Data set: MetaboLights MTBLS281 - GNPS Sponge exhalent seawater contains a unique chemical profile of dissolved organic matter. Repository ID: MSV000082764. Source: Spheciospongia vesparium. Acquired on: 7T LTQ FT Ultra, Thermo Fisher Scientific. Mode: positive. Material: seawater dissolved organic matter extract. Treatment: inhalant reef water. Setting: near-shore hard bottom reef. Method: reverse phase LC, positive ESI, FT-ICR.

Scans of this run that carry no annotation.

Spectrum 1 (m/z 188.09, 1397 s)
dominant (25-100%): 170.0269 / 125.9512
intermediate (5-25%): 127.9233 / 145.9903 / 142.0446 / 171.0487 / 99.0288 / 110.0289 / 152.1528 / 83.9995

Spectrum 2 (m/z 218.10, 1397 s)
dominant (25-100%): 200.0385 / 167.9647 / 190.1497 / 126.1150 / 185.9828
intermediate (5-25%): 200.8881 / 175.9436 / 175.0444 / 161.0865 / 138.0474

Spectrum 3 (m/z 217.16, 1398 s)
dominant (25-100%): 189.0705 / 199.1787 / 175.0252 / 161.0468
intermediate (5-25%): 170.9147 / 199.9838 / 173.2093 / 159.0323 / 144.8608 / 171.9497

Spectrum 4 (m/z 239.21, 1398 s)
dominant (25-100%): 221.0292 / 197.0116
intermediate (5-25%): 193.0123 / 195.0188 / 211.1009 / 203.0314 / 183.0665 / 178.9837 / 222.2075 / 207.0555

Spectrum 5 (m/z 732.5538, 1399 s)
dominant (25-100%): 714.2871 / 496.1715 / 695.8817 / 635.4992 / 700.1038 / 644.6308
intermediate (5-25%): 674.1241 / 540.2495 / 723.2697 / 678.6771

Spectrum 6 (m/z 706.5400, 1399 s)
dominant (25-100%): 687.9835 / 689.2049 / 662.2696
intermediate (5-25%): 666.3778 / 688.6954 / 546.1830 / 474.3268 / 532.3869 / 614.2446 / 644.6370

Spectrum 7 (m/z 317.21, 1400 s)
dominant (25-100%): 299.1437 / 271.0492
intermediate (5-25%): 281.1220 / 253.0928 / 257.0800 / 243.1558 / 275.1834 / 300.0859 / 239.1925 / 273.1781

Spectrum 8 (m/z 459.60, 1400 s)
dominant (25-100%): 441.1206 / 442.2687 / 415.3040
intermediate (5-25%): 314.0562 / 399.1053 / 423.5181 / 296.1028 / 397.0532 / 429.4156 / 398.2102

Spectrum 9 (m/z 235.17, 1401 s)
dominant (25-100%): 179.0163 / 217.0407
intermediate (5-25%): 190.9081
minor (0-5%): 192.9283 / 122.9752 / 189.1928 / 174.9907 / 207.2041

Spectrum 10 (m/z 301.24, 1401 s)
dominant (25-100%): 283.0079
intermediate (5-25%): 284.1866 / 269.0329 / 255.1099 / 241.0868 / 245.1191 / 265.2413 / 243.1842 / 257.1283 / 237.1602

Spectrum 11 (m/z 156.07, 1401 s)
dominant (25-100%): 137.9857 / 113.9121 / 109.9915
intermediate (5-25%): 139.0276 / 95.9197 / 110.9926
minor (0-5%): 121.0598 / 112.0869

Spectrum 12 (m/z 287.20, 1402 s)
dominant (25-100%): 269.1613
intermediate (5-25%): 259.0745 / 270.0974 / 241.1116 / 227.1208 / 229.1018 / 243.1402 / 145.1586 / 242.0372 / 225.0094

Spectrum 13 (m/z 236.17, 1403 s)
dominant (25-100%): 180.0390 / 218.0333 / 179.0842
intermediate (5-25%): 219.0841 / 207.9966 / 191.1430
minor (0-5%): 135.9675 / 177.2101 / 193.2247 / 176.2058

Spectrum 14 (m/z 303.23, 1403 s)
dominant (25-100%): 285.0586
intermediate (5-25%): 257.0339 / 286.0675 / 243.1525 / 229.0786 / 245.0925 / 227.2186 / 275.0226 / 259.1876 / 219.1364

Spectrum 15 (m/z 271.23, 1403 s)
dominant (25-100%): 253.0760
intermediate (5-25%): 215.2680 / 242.9859 / 227.1494 / 225.1765 / 229.1160 / 254.1131 / 230.0996 / 173.1608 / 211.0726

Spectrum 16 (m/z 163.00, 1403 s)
dominant (25-100%): 135.0444 / 121.0790 / 121.8769 / 107.1176 / 145.9903 / 148.1728
intermediate (5-25%): 119.0653 / 144.8943 / 94.9877 / 91.0919

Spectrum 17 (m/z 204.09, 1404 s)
dominant (25-100%): 186.0083 / 125.9295 / 167.9589
intermediate (5-25%): 189.1264 / 137.9493 / 162.0595 / 144.1448 / 176.0745
minor (0-5%): 186.9653 / 163.1393

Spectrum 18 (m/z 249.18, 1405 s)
dominant (25-100%): 193.0382 / 231.0549
minor (0-5%): 189.1568 / 203.1574 / 206.8644 / 137.0038 / 232.0783

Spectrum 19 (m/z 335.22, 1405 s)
dominant (25-100%): 317.0862
intermediate (5-25%): 289.0130 / 299.1245 / 318.3696 / 307.0815 / 271.1078 / 275.1450 / 303.1330 / 291.2177 / 273.0822

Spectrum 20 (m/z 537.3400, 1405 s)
dominant (25-100%): 519.1471 / 520.0292 / 518.4750 / 425.2982 / 501.2137
intermediate (5-25%): 505.8805 / 475.2823 / 406.1485 / 476.2024 / 478.5846

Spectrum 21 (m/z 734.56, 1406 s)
dominant (25-100%): 716.0861 / 531.1978 / 716.9910
intermediate (5-25%): 702.6801 / 610.6058 / 701.9835 / 717.4954 / 690.2414 / 426.3828 / 633.8553

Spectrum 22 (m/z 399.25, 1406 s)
dominant (25-100%): 299.1651 / 381.0965 / 198.9885
intermediate (5-25%): 363.3021 / 355.0707

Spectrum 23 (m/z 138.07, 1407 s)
dominant (25-100%): 95.8902 / 109.9786 / 96.9390
intermediate (5-25%): 120.8892 / 119.9596 / 68.9625 / 110.9910
minor (0-5%): 98.0323

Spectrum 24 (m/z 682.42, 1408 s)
dominant (25-100%): 664.2839 / 665.1691
intermediate (5-25%): 620.3049 / 663.5779 / 647.1089 / 555.3421 / 530.8599 / 666.1415 / 638.2340 / 567.1007

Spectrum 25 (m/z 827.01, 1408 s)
dominant (25-100%): 808.2296 / 809.3503 / 768.4565
intermediate (5-25%): 783.2950 / 540.2585 / 707.2916 / 726.9219 / 791.0515 / 694.1711 / 668.3351

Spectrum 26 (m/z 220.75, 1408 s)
dominant (25-100%): 203.0547 / 202.0308 / 192.1802 / 179.0654 / 204.1083 / 178.1138 / 165.0062
intermediate (5-25%): 175.0605 / 176.0838 / 160.9643

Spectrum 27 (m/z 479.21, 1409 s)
dominant (25-100%): 461.1346 / 460.2385
intermediate (5-25%): 443.2360 / 462.1161 / 396.7257 / 435.3430 / 324.0394 / 446.9751 / 421.3106 / 279.1029

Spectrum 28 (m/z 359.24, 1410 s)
dominant (25-100%): 341.0823
intermediate (5-25%): 313.1728 / 342.2256 / 317.1688 / 323.2438 / 298.9877 / 253.3158 / 340.1906 / 316.2917 / 315.2749

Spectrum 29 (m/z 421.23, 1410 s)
dominant (25-100%): 403.0916 / 321.2091
intermediate (5-25%): 403.9984 / 385.0403 / 389.2192 / 147.0339 / 375.1294 / 347.2091 / 220.9162 / 393.2356

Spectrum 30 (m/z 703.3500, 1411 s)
dominant (25-100%): 685.0682 / 667.2166 / 659.0549 / 686.1734 / 617.0892 / 535.6028 / 546.2593 / 570.7188 / 371.4153 / 471.9793

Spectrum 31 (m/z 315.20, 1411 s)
dominant (25-100%): 297.1442
intermediate (5-25%): 279.1617 / 269.0201 / 286.9332 / 241.0399 / 255.1482 / 298.0980 / 159.1073 / 203.0221 / 212.1799

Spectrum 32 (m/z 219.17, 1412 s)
dominant (25-100%): 203.2220 / 201.0543 / 177.0357
intermediate (5-25%): 159.1331 / 191.0792 / 175.9214 / 163.0212 / 202.0750 / 121.0020 / 161.0558

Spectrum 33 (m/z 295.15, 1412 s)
dominant (25-100%): 277.1868
intermediate (5-25%): 249.0506 / 263.2026 / 259.1181 / 253.2132 / 251.2351 / 278.0924 / 276.0467 / 267.0301 / 234.1421

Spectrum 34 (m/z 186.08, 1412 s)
dominant (25-100%): 167.9875 / 144.0491
intermediate (5-25%): 125.9615 / 127.0682 / 138.0525 / 140.0382 / 142.0495

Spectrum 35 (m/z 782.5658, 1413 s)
dominant (25-100%): 764.6404 / 763.9748 / 404.2412 / 729.2886 / 593.4106 / 742.7562 / 736.3861 / 741.4158 / 720.3598 / 691.3871

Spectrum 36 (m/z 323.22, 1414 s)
dominant (25-100%): 305.0659
intermediate (5-25%): 279.1177 / 277.1493 / 306.1664 / 291.1187 / 263.1907 / 287.2137 / 268.0961 / 267.0215 / 222.9047

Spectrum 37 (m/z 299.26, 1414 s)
dominant (25-100%): 281.0347
intermediate (5-25%): 253.2086 / 282.0924 / 271.0566 / 257.1266 / 267.0795 / 239.2613 / 256.2180 / 255.1760 / 254.1025

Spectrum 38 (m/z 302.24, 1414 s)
dominant (25-100%): 284.1414
intermediate (5-25%): 256.1300 / 274.1092 / 285.0354 / 260.0252 / 246.1652 / 175.0750 / 258.1087 / 261.2505 / 271.2835

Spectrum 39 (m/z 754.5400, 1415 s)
dominant (25-100%): 695.3738
intermediate (5-25%): 571.4263 / 736.0508 / 710.2987 / 709.6195 / 607.1536 / 736.6088 / 467.3022 / 707.8852 / 455.1596

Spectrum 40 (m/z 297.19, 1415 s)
dominant (25-100%): 279.0362
intermediate (5-25%): 251.0291 / 269.0779 / 237.0829 / 253.2063 / 260.9989 / 280.0705 / 241.1780 / 225.2034 / 215.1577

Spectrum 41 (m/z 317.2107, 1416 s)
dominant (25-100%): 300.1805
intermediate (5-25%): 258.2857 / 215.9861 / 272.2997 / 276.1474 / 282.1678 / 240.2525 / 290.3133 / 286.2577 / 230.0049

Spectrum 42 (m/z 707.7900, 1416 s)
dominant (25-100%): 690.3290 / 627.2300 / 689.3138 / 647.3689 / 615.4249
intermediate (5-25%): 565.1935 / 651.4361 / 574.6521 / 661.9788 / 545.0140

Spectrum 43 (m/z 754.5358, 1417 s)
dominant (25-100%): 696.2501 / 737.1655
intermediate (5-25%): 719.9056 / 711.5808 / 407.0710 / 444.1895 / 675.1773 / 518.3195 / 718.8177 / 470.1694

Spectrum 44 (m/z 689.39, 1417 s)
dominant (25-100%): 671.1030
intermediate (5-25%): 669.8855 / 547.2928 / 644.1962 / 645.1322 / 672.2378 / 379.3186 / 607.3107 / 411.3237 / 652.9881

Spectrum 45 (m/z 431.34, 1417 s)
dominant (25-100%): 413.1341
intermediate (5-25%): 414.0397 / 395.1996 / 387.1463 / 363.0530 / 311.3230 / 386.1546 / 369.3293 / 371.2673 / 377.0469

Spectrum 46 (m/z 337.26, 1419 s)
dominant (25-100%): 319.1815
intermediate (5-25%): 320.1077 / 291.1218 / 301.1496 / 293.0404 / 277.2845 / 275.2567 / 255.2169 / 309.1802 / 287.0586

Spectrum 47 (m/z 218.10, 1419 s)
dominant (25-100%): 218.1003 / 167.9318 / 200.0684 / 185.9143 / 125.9139 / 176.9883
intermediate (5-25%): 176.0057 / 201.0266 / 190.1710 / 137.8991

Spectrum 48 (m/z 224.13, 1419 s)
dominant (25-100%): 206.0281 / 182.8146 / 164.9365 / 196.1230
intermediate (5-25%): 177.8264 / 121.0812 / 163.8174 / 179.0225 / 182.0248 / 154.0337

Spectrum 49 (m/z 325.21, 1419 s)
dominant (25-100%): 269.0800 / 307.0809
intermediate (5-25%): 268.1277 / 308.0332 / 289.1973 / 265.2036 / 279.1693 / 249.1477
minor (0-5%): 297.2627 / 280.3136

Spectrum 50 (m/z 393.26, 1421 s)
dominant (25-100%): 375.0741 / 265.0734 / 346.9849 / 221.0821
intermediate (5-25%): 357.2075 / 376.2551 / 219.1165 / 191.0796 / 333.2456 / 384.0352

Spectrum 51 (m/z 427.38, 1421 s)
dominant (25-100%): 409.2257 / 268.9832
intermediate (5-25%): 410.0984 / 391.2919 / 287.2236 / 383.0759 / 365.1741 / 418.3291 / 381.0936 / 347.2516

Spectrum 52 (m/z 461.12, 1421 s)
dominant (25-100%): 443.1271 / 442.1953
intermediate (5-25%): 425.1982 / 416.1474 / 316.3054 / 415.1084 / 379.0421 / 397.1830 / 417.0755 / 333.1534

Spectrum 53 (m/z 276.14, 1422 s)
dominant (25-100%): 258.0625
intermediate (5-25%): 230.0987 / 216.0874 / 234.2167 / 178.0950 / 248.1917 / 232.9949 / 184.1074 / 254.8737 / 231.0079

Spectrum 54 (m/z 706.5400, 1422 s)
dominant (25-100%): 688.0225 / 662.1703 / 688.7538 / 632.4631 / 670.8967 / 645.4698 / 547.5214 / 661.5574 / 684.6689
intermediate (5-25%): 406.8226

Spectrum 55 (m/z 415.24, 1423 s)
dominant (25-100%): 397.1559 / 371.1074 / 398.0560
intermediate (5-25%): 379.1689 / 357.2336 / 384.9930 / 354.3561 / 369.1290 / 383.0998 / 341.1355

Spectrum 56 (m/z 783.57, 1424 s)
dominant (25-100%): 747.3697 / 424.9637 / 765.4282 / 734.3188 / 737.5931 / 423.2293 / 656.3406 / 736.8529 / 578.1763 / 741.2327

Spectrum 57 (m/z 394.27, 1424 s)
dominant (25-100%): 376.0749 / 348.0510 / 266.0744 / 265.0138 / 222.2089 / 221.0393 / 349.2188
intermediate (5-25%): 220.0557 / 376.7575 / 309.2676

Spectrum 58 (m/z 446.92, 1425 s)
dominant (25-100%): 429.0836 / 428.1425
intermediate (5-25%): 403.2708 / 389.3920 / 411.2793 / 402.2809 / 401.2291 / 383.1427 / 359.3811 / 432.1626

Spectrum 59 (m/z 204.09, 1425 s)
dominant (25-100%): 186.0132 / 125.9337 / 167.9390
intermediate (5-25%): 137.9715 / 189.0250 / 161.9739 / 186.9955 / 176.0486
minor (0-5%): 143.9229

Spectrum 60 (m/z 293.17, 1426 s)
dominant (25-100%): 275.0769 / 219.1872
intermediate (5-25%): 220.0795 / 276.0647 / 247.1789 / 260.9964 / 231.0443 / 250.1110 / 257.1610 / 265.1285
